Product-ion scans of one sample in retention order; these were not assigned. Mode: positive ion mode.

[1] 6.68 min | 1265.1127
110.070: 51.17 | 120.080: 100.00 | 121.084: 47.61 | 129.104: 81.40 | 136.075: 87.79 | 185.166: 36.82 | 189.124: 43.02 | 191.117: 69.19 | 201.121: 50.63 | 219.113: 61.77 | 226.116: 49.02 | 226.152: 39.48 | 247.111: 39.99 | 284.124: 89.55 | 631.824: 51.86 | 684.863: 34.52 | 730.889: 34.52 | 731.142: 36.28

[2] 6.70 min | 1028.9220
102.057: 18.33 | 110.073: 84.62 | 120.083: 38.62 | 129.105: 100.00 | 130.067: 18.52 | 136.078: 50.29 | 159.095: 53.52 | 167.085: 23.71 | 171.116: 27.95 | 183.152: 38.23 | 185.096: 23.52 | 201.091: 27.69 | 211.148: 19.91 | 213.089: 22.60 | 500.248: 36.47 | 812.433: 21.95 | 812.786: 24.17 | 813.121: 18.98

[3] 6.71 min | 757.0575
110.074: 100.00 | 120.083: 52.44 | 129.105: 72.85 | 136.078: 39.92 | 141.105: 19.90 | 159.093: 23.08 | 169.100: 18.57 | 173.130: 11.94 | 185.168: 38.33 | 201.127: 14.07 | 209.107: 36.35 | 213.164: 17.53 | 216.103: 15.10 | 238.124: 17.00 | 270.148: 12.02 | 298.146: 12.40 | 467.197: 14.87 | 654.368: 22.74

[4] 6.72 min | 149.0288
93.033: 10.10 | 121.035: 27.91 | 122.040: 11.65 | 149.029: 100.00

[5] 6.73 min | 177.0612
93.035: 3.32 | 121.033: 34.77 | 122.036: 6.32 | 149.029: 100.00 | 150.032: 14.54 | 151.037: 2.77

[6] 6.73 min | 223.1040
121.033: 13.40 | 149.029: 100.00 | 150.032: 11.56

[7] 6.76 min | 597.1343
120.086: 5.83 | 137.066: 5.91 | 149.022: 7.64 | 166.091: 5.47 | 225.047: 7.50 | 233.014: 12.61 | 243.060: 6.34 | 251.026: 17.65 | 269.038: 12.10 | 281.053: 69.04 | 282.059: 11.89 | 287.052: 10.45 | 299.066: 100.00 | 300.069: 17.94 | 317.075: 29.91 | 318.078: 6.05 | 375.042: 8.64 | 393.054: 21.40

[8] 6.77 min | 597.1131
233.011: 11.91 | 243.048: 8.62 | 243.143: 9.15 | 251.017: 16.92 | 264.137: 8.30 | 269.027: 16.27 | 281.044: 43.95 | 282.050: 13.40 | 288.160: 8.30 | 299.054: 100.00 | 299.114: 14.37 | 300.057: 15.43 | 317.066: 43.63 | 328.034: 11.07 | 358.058: 8.40 | 358.351: 8.09 | 393.039: 24.15 | 395.134: 8.19

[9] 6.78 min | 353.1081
121.004: 22.64 | 132.098: 20.00 | 139.013: 23.96 | 149.020: 81.49 | 160.985: 13.55 | 176.997: 27.76 | 177.052: 13.88 | 186.005: 74.22 | 195.010: 100.00 | 197.008: 20.83 | 204.015: 75.20 | 207.031: 21.33 | 214.035: 13.55 | 222.987: 13.06 | 223.038: 19.01 | 225.037: 16.20 | 233.007: 15.04 | 256.922: 19.18

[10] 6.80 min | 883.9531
110.069: 79.49 | 120.078: 84.81 | 129.100: 100.00 | 136.073: 66.02 | 156.074: 26.88 | 159.088: 23.94 | 166.057: 31.47 | 171.109: 27.44 | 186.119: 28.83 | 213.083: 32.45 | 220.105: 20.21 | 226.150: 26.78 | 237.129: 71.97 | 240.131: 20.10 | 284.118: 54.35 | 350.213: 25.05 | 383.185: 18.04 | 451.258: 23.57

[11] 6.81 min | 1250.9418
101.067: 40.77 | 110.070: 55.76 | 120.078: 100.00 | 129.063: 36.79 | 129.099: 87.74 | 136.073: 77.39 | 143.116: 36.45 | 152.050: 31.25 | 189.120: 31.45 | 191.116: 37.65 | 201.122: 53.91 | 277.146: 36.62 | 284.119: 62.70 | 369.204: 32.47 | 649.580: 39.21 | 656.331: 43.36 | 656.585: 35.40 | 657.070: 33.67

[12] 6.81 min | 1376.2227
120.080: 78.37 | 129.099: 49.80 | 132.101: 36.01 | 136.072: 80.86 | 141.099: 34.47 | 152.055: 39.45 | 185.125: 35.82 | 189.118: 46.56 | 200.102: 33.13 | 284.122: 100.00 | 302.196: 37.16 | 656.579: 54.59 | 684.594: 49.05 | 684.862: 34.67 | 685.092: 31.03 | 875.115: 31.42 | 912.459: 32.76 | 985.505: 31.62

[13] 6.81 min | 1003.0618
110.069: 47.24 | 120.078: 82.13 | 129.100: 100.00 | 136.074: 34.25 | 157.097: 35.33 | 159.086: 53.61 | 169.094: 31.91 | 186.119: 43.63 | 209.134: 37.23 | 213.080: 31.71 | 215.134: 34.89 | 217.136: 32.54 | 230.103: 30.00 | 237.125: 41.48 | 283.134: 31.27 | 284.120: 67.87 | 341.182: 32.13 | 355.193: 53.42

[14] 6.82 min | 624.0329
393.969: 4.07 | 413.975: 2.45 | 415.972: 2.07 | 455.986: 2.91 | 475.993: 3.67 | 477.988: 5.69 | 540.005: 12.01 | 558.014: 4.82 | 622.030: 100.00 | 624.030: 2.19

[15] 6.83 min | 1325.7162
115.088: 49.71 | 120.081: 100.00 | 129.102: 58.59 | 136.076: 90.53 | 189.124: 84.67 | 203.102: 31.20 | 226.152: 43.29 | 231.093: 32.71 | 239.150: 34.96 | 240.096: 33.28 | 268.168: 30.05 | 284.122: 58.40 | 285.130: 30.44 | 397.210: 59.57 | 685.372: 31.96 | 842.098: 31.20 | 874.794: 37.06 | 875.454: 34.59

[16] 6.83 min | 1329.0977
110.071: 46.83 | 120.081: 100.00 | 129.102: 97.90 | 136.075: 58.59 | 138.054: 41.04 | 143.118: 36.23 | 183.149: 45.85 | 189.124: 65.53 | 201.124: 42.38 | 249.159: 31.59 | 284.124: 96.53 | 302.207: 36.43 | 510.251: 36.43 | 656.589: 41.82 | 677.621: 39.50 | 684.862: 40.09 | 767.911: 34.69 | 874.787: 45.85

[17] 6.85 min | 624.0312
393.970: 3.00 | 413.976: 2.15 | 455.987: 2.38 | 475.991: 2.63 | 477.988: 4.52 | 540.005: 11.44 | 558.016: 3.60 | 622.029: 100.00 | 624.032: 2.02

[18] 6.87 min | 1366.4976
110.071: 42.92 | 120.080: 100.00 | 129.101: 65.48 | 136.075: 90.72 | 137.078: 28.27 | 183.150: 34.01 | 189.125: 37.72 | 216.097: 28.12 | 284.124: 56.05 | 656.339: 30.98 | 656.587: 45.29 | 656.854: 30.47 | 713.128: 29.96 | 731.146: 53.52 | 875.130: 31.15 | 912.806: 29.47 | 973.839: 29.64 | 974.529: 37.72

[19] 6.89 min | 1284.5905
120.080: 100.00 | 129.102: 51.22 | 132.100: 29.79 | 136.075: 92.24 | 152.057: 35.11 | 167.080: 31.30 | 173.127: 33.20 | 191.119: 29.98 | 201.122: 39.48 | 204.080: 38.13 | 226.120: 29.03 | 277.153: 31.88 | 284.122: 61.08 | 366.138: 29.22 | 624.572: 28.83 | 631.812: 38.13 | 684.616: 29.59 | 684.862: 52.00

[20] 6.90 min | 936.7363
110.071: 63.13 | 120.081: 58.94 | 129.102: 100.00 | 136.074: 51.61 | 159.092: 45.53 | 166.060: 27.61 | 185.092: 38.04 | 199.106: 22.28 | 201.122: 27.93 | 213.086: 21.96 | 215.139: 22.83 | 237.133: 34.35 | 238.136: 22.50 | 240.134: 25.00 | 284.124: 29.66 | 285.129: 30.44 | 350.218: 25.76 | 484.237: 22.07

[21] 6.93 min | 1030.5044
104.052: 39.72 | 120.080: 59.57 | 129.101: 27.12 | 147.112: 40.58 | 159.092: 100.00 | 245.095: 71.97 | 246.179: 30.22 | 261.159: 25.24 | 344.162: 74.46 | 347.228: 56.49 | 373.133: 27.44 | 475.285: 78.56 | 542.225: 44.04 | 560.235: 38.13 | 574.352: 41.63 | 667.828: 31.67 | 707.307: 33.33 | 737.418: 25.46

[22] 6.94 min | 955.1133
101.073: 23.35 | 104.051: 32.01 | 120.080: 54.00 | 129.103: 53.32 | 136.075: 28.37 | 159.090: 73.83 | 171.112: 22.89 | 213.089: 21.30 | 228.133: 25.17 | 230.113: 100.00 | 231.097: 44.53 | 245.096: 43.38 | 248.124: 67.53 | 258.107: 19.81 | 344.164: 31.79 | 421.179: 23.12 | 542.226: 21.86 | 630.236: 22.33

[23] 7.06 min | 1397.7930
110.071: 20.76 | 120.080: 32.30 | 128.108: 21.06 | 129.102: 100.00 | 136.076: 21.48 | 137.080: 19.63 | 147.077: 19.63 | 185.162: 23.47 | 242.113: 24.04 | 244.093: 37.84 | 284.123: 21.19 | 357.140: 21.48 | 357.185: 20.91 | 363.165: 24.33 | 369.219: 20.20 | 1011.533: 20.20 | 1111.571: 24.46 | 1187.007: 19.63

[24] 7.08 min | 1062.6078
102.055: 20.85 | 115.084: 20.41 | 120.079: 100.00 | 129.101: 88.33 | 130.063: 18.13 | 136.076: 17.91 | 155.080: 18.02 | 157.098: 18.44 | 159.091: 34.18 | 181.105: 17.69 | 200.106: 18.77 | 213.087: 30.13 | 228.134: 20.85 | 284.124: 19.21 | 454.240: 18.66 | 738.419: 18.24 | 894.001: 25.22 | 986.546: 23.80

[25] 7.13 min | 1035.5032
104.053: 40.75 | 120.081: 91.94 | 129.102: 75.59 | 136.075: 50.15 | 159.092: 97.31 | 167.078: 44.78 | 212.104: 64.89 | 213.089: 38.87 | 217.085: 39.14 | 226.157: 37.52 | 233.163: 47.46 | 245.094: 100.00 | 246.180: 54.44 | 262.164: 38.33 | 490.282: 47.73 | 491.281: 48.80 | 707.299: 39.67 | 820.388: 46.39

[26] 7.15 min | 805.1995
110.071: 42.43 | 120.080: 77.15 | 129.102: 100.00 | 136.075: 62.21 | 155.082: 25.68 | 159.091: 88.53 | 160.095: 22.13 | 173.128: 24.77 | 183.112: 22.22 | 186.090: 26.32 | 197.131: 20.58 | 201.121: 26.86 | 213.087: 24.87 | 213.161: 19.03 | 240.131: 22.31 | 251.148: 20.21 | 254.150: 24.77 | 258.108: 21.40

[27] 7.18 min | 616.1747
339.225: 1.59 | 477.983: 1.80 | 498.148: 2.73 | 498.507: 1.32 | 499.152: 3.80 | 539.158: 1.47 | 540.008: 1.41 | 543.146: 1.47 | 555.163: 5.37 | 556.170: 2.25 | 557.163: 45.83 | 558.164: 14.67 | 558.264: 1.44 | 559.167: 4.61 | 560.172: 1.34 | 602.154: 1.97 | 614.177: 9.27 | 616.175: 100.00

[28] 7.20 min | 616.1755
136.076: 1.26 | 388.179: 0.97 | 496.154: 0.94 | 498.149: 3.95 | 499.154: 1.99 | 543.147: 1.44 | 544.153: 1.85 | 555.167: 3.55 | 556.169: 1.17 | 557.162: 42.65 | 558.167: 14.84 | 559.166: 3.78 | 560.170: 1.09 | 614.177: 7.96 | 616.176: 100.00

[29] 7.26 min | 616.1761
498.150: 3.74 | 499.155: 1.05 | 543.150: 1.38 | 555.168: 3.20 | 556.166: 1.16 | 557.163: 43.12 | 558.164: 15.09 | 559.168: 2.72 | 614.179: 6.43 | 616.175: 100.00

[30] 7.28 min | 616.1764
498.148: 3.07 | 499.151: 1.29 | 543.144: 1.18 | 555.168: 3.12 | 556.168: 1.27 | 557.164: 42.92 | 558.166: 14.67 | 559.168: 2.95 | 614.180: 5.78 | 616.176: 100.00

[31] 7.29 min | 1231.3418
110.072: 4.80 | 120.080: 11.61 | 129.102: 5.79 | 183.145: 6.03 | 189.118: 4.97 | 217.130: 4.88 | 229.096: 5.87 | 498.151: 5.79 | 571.177: 27.20 | 572.180: 8.04 | 597.164: 5.05 | 613.169: 7.10 | 615.166: 100.00 | 616.172: 51.07 | 617.177: 23.35 | 618.180: 5.05 | 1229.342: 6.65 | 1231.345: 31.81

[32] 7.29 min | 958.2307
120.081: 44.38 | 129.102: 100.00 | 130.063: 25.27 | 136.075: 77.29 | 143.118: 24.79 | 159.090: 60.74 | 183.148: 25.02 | 199.105: 37.08 | 200.141: 36.16 | 216.097: 25.02 | 226.115: 23.86 | 229.118: 26.29 | 231.123: 29.66 | 238.118: 38.70 | 256.128: 30.59 | 341.220: 33.03 | 616.176: 73.00 | 617.176: 25.02

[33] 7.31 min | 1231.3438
110.070: 4.76 | 120.079: 7.05 | 129.102: 7.71 | 136.074: 9.97 | 286.127: 4.35 | 498.149: 5.76 | 557.165: 6.53 | 571.179: 23.11 | 572.183: 14.17 | 573.179: 5.02 | 613.170: 5.91 | 614.174: 6.42 | 615.166: 100.00 | 616.171: 64.01 | 617.179: 19.31 | 988.327: 4.28 | 1229.341: 5.69 | 1231.344: 41.33

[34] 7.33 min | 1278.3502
120.082: 13.17 | 136.079: 8.15 | 141.107: 7.96 | 183.149: 16.44 | 284.119: 12.20 | 484.240: 9.00 | 498.145: 10.17 | 571.175: 24.21 | 572.185: 10.50 | 613.175: 8.42 | 615.167: 100.00 | 616.171: 70.70 | 617.176: 22.96 | 724.376: 7.43 | 912.826: 7.37 | 1231.347: 36.40 | 1232.344: 25.24 | 1233.342: 17.75

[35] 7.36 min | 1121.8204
120.080: 85.16 | 129.102: 60.45 | 136.075: 71.34 | 183.148: 49.68 | 204.134: 55.62 | 244.092: 59.96 | 284.196: 42.82 | 314.117: 60.99 | 315.127: 56.49 | 326.170: 100.00 | 454.228: 44.38 | 525.268: 44.78 | 631.338: 59.18 | 794.406: 55.32 | 907.486: 63.67 | 908.484: 37.92 | 1020.570: 39.67 | 1091.611: 36.13

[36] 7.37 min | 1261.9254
120.079: 55.71 | 136.076: 33.72 | 183.149: 32.01 | 204.134: 50.78 | 314.117: 45.46 | 315.129: 48.07 | 326.171: 100.00 | 454.230: 41.06 | 525.265: 32.50 | 616.176: 29.93 | 631.338: 41.04 | 741.320: 46.58 | 794.400: 84.23 | 907.486: 60.40 | 908.492: 30.93 | 1020.567: 47.07 | 1021.572: 31.10 | 1091.605: 43.53

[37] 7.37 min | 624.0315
393.970: 2.68 | 413.976: 2.06 | 455.986: 2.69 | 475.994: 2.76 | 477.990: 4.67 | 540.005: 11.11 | 558.017: 4.51 | 622.030: 100.00 | 624.032: 2.18

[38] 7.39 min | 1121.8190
120.081: 81.30 | 129.102: 46.09 | 136.076: 94.09 | 183.148: 55.27 | 204.135: 62.16 | 217.064: 35.52 | 244.093: 53.66 | 314.115: 62.89 | 315.127: 61.04 | 326.170: 94.97 | 428.211: 34.47 | 454.229: 61.87 | 525.265: 41.65 | 631.341: 43.99 | 794.402: 100.00 | 795.405: 35.50 | 907.484: 65.58 | 1020.571: 49.22

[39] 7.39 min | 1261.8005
120.080: 44.31 | 129.102: 49.49 | 136.075: 40.58 | 183.148: 45.68 | 204.133: 48.63 | 314.117: 100.00 | 315.127: 55.13 | 326.170: 91.80 | 429.178: 38.62 | 454.228: 60.06 | 525.263: 39.18 | 631.339: 66.31 | 741.322: 43.75 | 794.401: 87.74 | 907.485: 67.29 | 908.488: 44.56 | 1020.566: 57.71 | 1091.610: 49.63

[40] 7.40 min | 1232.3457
120.080: 21.95 | 129.100: 16.47 | 136.074: 13.06 | 189.123: 10.50 | 200.100: 15.42 | 245.092: 9.56 | 270.144: 10.41 | 471.695: 10.88 | 498.150: 13.06 | 571.176: 21.95 | 572.181: 17.79 | 585.059: 9.37 | 597.156: 21.47 | 615.168: 100.00 | 616.173: 66.21 | 617.175: 20.72 | 725.880: 9.56 | 1232.356: 27.81

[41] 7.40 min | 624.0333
393.970: 2.62 | 455.987: 2.89 | 475.992: 2.48 | 477.989: 5.08 | 540.005: 11.54 | 558.016: 4.82 | 622.030: 100.00 | 624.032: 2.11

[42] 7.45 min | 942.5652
101.071: 24.80 | 120.079: 100.00 | 129.101: 63.96 | 136.075: 58.64 | 173.127: 22.61 | 198.087: 20.67 | 201.125: 28.93 | 216.097: 25.46 | 216.138: 22.35 | 231.115: 23.39 | 242.151: 20.94 | 259.104: 31.01 | 292.129: 19.90 | 315.129: 21.06 | 616.168: 33.33 | 716.947: 24.41 | 729.362: 20.80 | 889.023: 21.45

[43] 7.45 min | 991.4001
110.071: 25.73 | 120.080: 61.62 | 129.102: 38.60 | 130.062: 23.58 | 136.075: 100.00 | 157.137: 23.78 | 159.091: 50.29 | 171.114: 23.58 | 187.109: 21.45 | 201.126: 22.02 | 203.118: 24.56 | 226.078: 34.69 | 240.098: 33.91 | 240.128: 24.17 | 284.124: 30.42 | 320.111: 22.41 | 616.168: 29.44 | 840.907: 24.56

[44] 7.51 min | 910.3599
110.070: 42.33 | 120.079: 100.00 | 129.101: 53.27 | 130.064: 27.98 | 136.073: 68.85 | 159.089: 45.02 | 169.129: 28.96 | 183.149: 46.24 | 185.090: 29.44 | 185.129: 30.91 | 186.084: 33.08 | 186.121: 40.14 | 190.087: 30.91 | 205.101: 28.71 | 215.145: 28.71 | 240.128: 42.09 | 277.112: 46.46 | 633.333: 31.40

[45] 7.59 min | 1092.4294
120.081: 60.25 | 129.101: 27.27 | 136.075: 22.60 | 173.128: 29.74 | 258.107: 25.81 | 272.171: 27.56 | 276.133: 21.29 | 302.079: 100.00 | 311.133: 21.23 | 320.090: 46.53 | 415.163: 50.24 | 433.176: 41.36 | 484.250: 56.15 | 562.216: 35.84 | 644.280: 54.39 | 645.283: 22.27 | 761.312: 25.39 | 772.340: 29.47

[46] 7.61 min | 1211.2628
120.080: 46.17 | 185.128: 21.13 | 258.108: 26.83 | 272.170: 23.97 | 284.068: 34.45 | 302.080: 100.00 | 303.083: 30.79 | 311.136: 19.40 | 320.091: 74.02 | 415.163: 84.18 | 433.174: 51.81 | 484.250: 75.63 | 485.254: 24.04 | 562.216: 39.53 | 644.281: 51.71 | 645.283: 20.89 | 761.311: 21.84 | 772.338: 20.69

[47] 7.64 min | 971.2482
110.071: 25.61 | 120.080: 100.00 | 129.102: 98.44 | 136.075: 34.91 | 172.110: 41.58 | 173.091: 27.54 | 173.128: 38.06 | 200.104: 44.56 | 201.108: 30.18 | 216.097: 38.06 | 240.103: 28.76 | 240.133: 28.42 | 244.092: 34.74 | 261.157: 29.64 | 328.159: 33.52 | 339.197: 26.83 | 453.245: 29.13 | 912.971: 26.15

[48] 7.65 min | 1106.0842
110.071: 48.85 | 120.080: 74.02 | 121.083: 32.71 | 129.102: 100.00 | 136.075: 52.83 | 159.090: 70.21 | 171.113: 36.89 | 185.087: 26.64 | 201.122: 34.18 | 226.119: 29.57 | 229.117: 28.52 | 248.133: 28.71 | 286.131: 27.25 | 383.197: 27.05 | 392.180: 29.35 | 607.324: 29.57 | 616.177: 29.15 | 996.473: 33.33

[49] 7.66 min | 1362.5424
120.081: 31.05 | 185.129: 14.73 | 272.169: 26.66 | 274.087: 15.32 | 284.068: 25.44 | 302.079: 81.25 | 303.083: 16.39 | 320.091: 53.86 | 415.164: 57.37 | 433.173: 40.26 | 434.179: 16.55 | 484.249: 100.00 | 485.251: 25.61 | 562.218: 32.20 | 587.260: 16.27 | 644.278: 39.89 | 761.309: 25.15 | 772.343: 24.07

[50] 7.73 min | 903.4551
102.053: 39.21 | 110.069: 47.09 | 120.080: 63.13 | 129.102: 100.00 | 130.064: 47.90 | 136.075: 90.53 | 159.090: 98.14 | 160.092: 32.64 | 173.129: 47.09 | 183.147: 34.47 | 187.145: 34.20 | 201.119: 68.41 | 216.099: 36.84 | 217.133: 37.11 | 227.104: 38.70 | 231.107: 37.89 | 242.148: 35.52 | 314.136: 34.20

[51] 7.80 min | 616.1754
159.144: 1.76 | 185.007: 1.57 | 204.110: 1.67 | 205.995: 1.62 | 365.337: 1.60 | 459.275: 1.55 | 498.151: 5.52 | 499.149: 1.81 | 542.130: 2.23 | 555.165: 3.90 | 556.172: 3.17 | 557.163: 39.50 | 557.240: 1.79 | 558.165: 24.37 | 559.163: 4.75 | 608.210: 1.57 | 614.183: 10.13 | 616.175: 100.00

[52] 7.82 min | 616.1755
204.096: 2.17 | 309.164: 1.99 | 324.951: 1.86 | 331.961: 1.81 | 364.380: 1.78 | 394.115: 2.38 | 437.182: 1.96 | 498.150: 3.82 | 540.009: 3.10 | 541.178: 1.73 | 555.168: 2.25 | 557.161: 42.90 | 557.255: 2.46 | 558.162: 18.30 | 558.256: 1.89 | 601.140: 2.33 | 614.175: 6.62 | 616.175: 100.00

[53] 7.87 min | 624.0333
393.970: 2.91 | 413.976: 2.17 | 415.972: 2.07 | 455.987: 2.44 | 475.992: 2.31 | 477.989: 5.18 | 540.005: 12.79 | 558.016: 4.09 | 622.030: 100.00 | 624.033: 2.29

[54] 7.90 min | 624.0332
393.969: 3.29 | 413.976: 2.60 | 415.973: 2.24 | 455.987: 3.27 | 475.991: 3.03 | 477.989: 5.77 | 540.005: 12.43 | 558.015: 4.79 | 622.030: 100.00 | 624.034: 2.35

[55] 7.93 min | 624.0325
331.952: 2.35 | 393.970: 3.46 | 413.975: 2.20 | 415.971: 2.09 | 455.987: 2.89 | 475.993: 3.63 | 477.988: 5.04 | 540.006: 14.11 | 558.015: 4.17 | 622.029: 100.00 | 624.033: 2.41

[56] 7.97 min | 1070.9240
120.080: 45.36 | 130.066: 35.08 | 136.074: 49.80 | 138.053: 24.79 | 168.066: 26.00 | 169.095: 48.58 | 217.093: 31.05 | 227.113: 24.19 | 230.113: 23.99 | 247.143: 25.00 | 288.155: 100.00 | 377.144: 27.22 | 416.216: 30.44 | 440.211: 28.03 | 484.241: 29.03 | 584.787: 27.42 | 640.273: 24.39 | 937.410: 29.44

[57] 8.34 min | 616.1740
125.000: 10.19 | 129.102: 9.42 | 149.026: 8.51 | 197.145: 8.39 | 215.893: 8.64 | 288.922: 9.03 | 333.963: 9.16 | 335.158: 9.16 | 385.833: 8.26 | 392.416: 9.03 | 421.985: 8.26 | 455.992: 9.16 | 475.993: 9.03 | 543.136: 10.19 | 557.163: 28.64 | 558.160: 15.61 | 614.174: 24.78 | 616.175: 100.00

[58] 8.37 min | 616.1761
157.141: 8.10 | 269.968: 9.45 | 295.186: 8.47 | 298.138: 8.22 | 323.043: 9.81 | 393.969: 8.59 | 410.436: 8.96 | 424.906: 8.96 | 498.150: 10.43 | 532.024: 10.92 | 540.011: 8.59 | 555.160: 11.29 | 557.168: 39.01 | 558.016: 9.69 | 558.167: 23.56 | 598.153: 8.22 | 614.180: 8.71 | 616.174: 100.00

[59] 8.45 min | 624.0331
393.970: 3.51 | 413.975: 2.13 | 455.985: 3.14 | 475.992: 3.30 | 477.987: 4.95 | 540.005: 12.68 | 558.015: 4.71 | 622.029: 100.00 | 624.032: 2.53

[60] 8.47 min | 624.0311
393.969: 3.51 | 413.976: 2.19 | 455.986: 2.99 | 475.992: 2.67 | 477.987: 4.90 | 540.005: 11.23 | 541.007: 2.14 | 558.014: 3.81 | 622.029: 100.00 | 624.031: 2.71

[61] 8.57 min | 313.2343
104.111: 8.64 | 105.031: 7.20 | 121.069: 8.52 | 133.971: 7.08 | 163.110: 9.24 | 167.004: 7.20 | 177.933: 6.96 | 184.069: 11.29 | 184.202: 7.80 | 197.896: 7.68 | 200.860: 6.84 | 212.119: 7.56 | 228.836: 8.04 | 254.135: 7.08 | 268.298: 7.44 | 271.905: 7.20 | 311.179: 8.88 | 313.232: 100.00

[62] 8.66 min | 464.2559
109.103: 2.54 | 110.103: 2.54 | 120.958: 3.82 | 140.141: 3.15 | 290.288: 3.75 | 308.330: 100.00 | 309.333: 24.62 | 310.337: 3.25 | 312.007: 2.72 | 329.196: 2.89 | 330.312: 28.91 | 331.314: 3.04 | 334.075: 2.64 | 344.309: 4.90 | 345.307: 3.15 | 348.321: 6.29 | 349.327: 2.61 | 350.327: 2.86

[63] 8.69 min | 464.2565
95.082: 2.63 | 109.101: 2.79 | 137.132: 2.66 | 283.876: 2.26 | 290.973: 2.21 | 308.331: 100.00 | 309.333: 27.64 | 310.338: 2.52 | 326.340: 2.66 | 330.311: 32.76 | 331.316: 8.52 | 344.309: 7.02 | 346.308: 2.60 | 348.319: 10.33 | 349.319: 4.63 | 366.285: 3.50 | 384.300: 2.66 | 464.260: 3.74

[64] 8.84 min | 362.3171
91.054: 2.57 | 95.085: 4.94 | 109.099: 4.18 | 124.119: 2.44 | 137.130: 4.90 | 141.129: 7.72 | 183.174: 4.63 | 184.076: 2.44 | 184.206: 5.15 | 240.251: 2.47 | 268.986: 2.57 | 308.330: 30.91 | 309.333: 9.19 | 313.937: 2.30 | 326.339: 100.00 | 326.392: 6.17 | 327.343: 16.19 | 328.346: 5.56

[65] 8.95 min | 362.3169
95.067: 11.86 | 108.089: 11.15 | 109.100: 19.64 | 110.899: 13.45 | 125.991: 12.56 | 126.125: 12.04 | 130.997: 10.62 | 136.931: 10.97 | 151.869: 10.97 | 168.170: 10.80 | 178.074: 12.04 | 280.887: 10.62 | 284.785: 10.80 | 296.266: 11.33 | 308.328: 62.65 | 309.096: 15.22 | 326.342: 100.00 | 327.349: 29.57

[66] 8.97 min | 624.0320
331.953: 2.30 | 393.970: 3.55 | 413.975: 3.24 | 415.970: 2.03 | 455.987: 3.10 | 475.992: 3.41 | 477.987: 6.25 | 540.005: 13.89 | 558.014: 5.04 | 622.029: 100.00 | 624.031: 2.67

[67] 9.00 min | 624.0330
393.970: 3.51 | 413.977: 2.48 | 415.972: 2.08 | 455.987: 3.28 | 475.993: 3.59 | 477.989: 6.17 | 540.005: 14.49 | 558.015: 4.40 | 622.030: 100.00 | 624.032: 2.30

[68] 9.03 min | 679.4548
71.086: 11.54 | 157.104: 10.30 | 159.093: 17.16 | 167.035: 11.23 | 175.039: 11.08 | 240.139: 14.66 | 300.145: 10.30 | 316.128: 9.83 | 371.832: 14.51 | 380.351: 10.30 | 382.187: 10.14 | 389.190: 9.83 | 477.728: 11.86 | 493.240: 12.95 | 493.735: 12.17 | 518.797: 10.30 | 544.786: 10.61 | 679.460: 100.00

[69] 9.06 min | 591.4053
144.074: 10.67 | 160.085: 12.67 | 184.072: 18.33 | 195.143: 11.33 | 201.125: 9.83 | 290.875: 10.50 | 296.243: 10.33 | 296.886: 11.00 | 299.134: 16.16 | 328.100: 11.66 | 331.216: 10.00 | 337.149: 12.83 | 360.954: 10.17 | 464.149: 10.50 | 472.554: 11.66 | 515.799: 10.50 | 548.792: 10.17 | 591.404: 100.00

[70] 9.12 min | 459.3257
109.070: 9.26 | 110.034: 6.60 | 130.929: 6.71 | 135.025: 7.87 | 157.189: 6.48 | 179.067: 6.48 | 185.110: 7.18 | 192.004: 6.48 | 276.847: 7.06 | 282.829: 6.83 | 296.831: 6.60 | 307.961: 7.64 | 311.151: 7.18 | 312.808: 10.30 | 327.229: 7.53 | 367.429: 7.98 | 419.075: 6.71 | 459.326: 100.00

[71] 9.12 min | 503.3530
61.033: 8.40 | 132.987: 9.11 | 144.007: 9.80 | 169.024: 8.54 | 169.143: 9.94 | 184.070: 8.26 | 199.109: 8.54 | 224.158: 10.08 | 273.862: 9.24 | 289.994: 9.24 | 348.811: 8.97 | 349.119: 8.40 | 359.257: 8.54 | 390.077: 9.94 | 434.192: 10.36 | 435.854: 9.11 | 475.766: 9.11 | 503.355: 100.00

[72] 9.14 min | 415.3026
109.100: 7.51 | 133.935: 8.55 | 166.981: 7.64 | 172.136: 7.77 | 185.094: 8.03 | 190.954: 7.90 | 195.863: 8.16 | 204.906: 6.99 | 244.992: 7.77 | 254.944: 7.64 | 266.115: 8.16 | 295.200: 7.39 | 298.172: 7.90 | 333.026: 8.81 | 339.222: 7.51 | 378.229: 8.03 | 413.325: 7.51 | 415.301: 100.00

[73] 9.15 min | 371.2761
93.066: 12.77 | 104.032: 17.16 | 122.973: 11.58 | 137.977: 11.58 | 158.895: 11.58 | 158.961: 11.58 | 160.012: 12.38 | 161.131: 12.77 | 178.889: 13.77 | 219.916: 11.77 | 256.040: 12.38 | 264.978: 15.56 | 269.949: 16.56 | 277.784: 14.37 | 313.209: 12.18 | 316.772: 12.57 | 330.387: 13.17 | 371.275: 100.00

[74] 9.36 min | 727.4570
110.067: 16.72 | 129.102: 32.93 | 132.083: 12.15 | 133.087: 14.61 | 136.075: 16.02 | 159.092: 29.57 | 193.116: 11.97 | 197.134: 12.50 | 209.096: 13.73 | 227.099: 13.56 | 228.172: 13.38 | 233.093: 13.73 | 542.404: 13.21 | 545.282: 13.02 | 572.284: 12.85 | 595.312: 13.73 | 626.587: 13.90 | 727.458: 100.00

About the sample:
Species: Homo sapiens
MS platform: maXis
Preparation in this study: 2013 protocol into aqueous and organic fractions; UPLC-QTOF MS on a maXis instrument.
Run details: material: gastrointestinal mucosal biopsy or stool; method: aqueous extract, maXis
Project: Human dataset
Repository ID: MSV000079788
